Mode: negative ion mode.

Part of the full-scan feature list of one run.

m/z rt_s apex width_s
339.198 1058 2.1e1 8
912.674 1058 1.7e1 4
827.593 1058 1.5e1 4
466.346 1059 6.3e1 5
765.607 1059 4.3e1 4
1050.776 1059 3.2e1 4
236.820 1059 2.6e1 4
293.182 1059 2.2e1 4
485.291 1059 4.8e1 6
831.587 1059 4.1e1 7
933.680 1059 3.5e1 4
940.692 1059 3.4e1 9
1134.817 1059 2.8e1 3
829.605 1059 2.6e1 5
720.485 1060 6.1e1 5
643.435 1060 2.8e1 4
895.673 1060 2.7e1 5
728.490 1060 2.6e1 4
896.664 1060 1.8e1 6
914.681 1060 4.2e1 4
972.699 1060 2.4e1 5
629.452 1060 2.3e1 4
168.840 1060 1.7e1 6
235.815 1060 1.5e1 4
495.335 1061 5.1e1 8
765.620 1061 4.4e1 7
800.582 1061 2.6e1 4
1105.769 1061 2.4e1 6
953.675 1061 2.2e1 5
218.825 1061 1.7e1 6
277.147 1061 1.5e1 3
797.408 1061 3.7e1 5
987.692 1061 2.6e1 4
904.683 1062 7.1e1 7
349.233 1062 5.4e1 4
629.442 1062 5.2e1 6
944.712 1062 4.6e1 8
1093.786 1062 2.1e1 4
907.734 1062 1.8e1 3
1036.779 1062 5.9e1 11
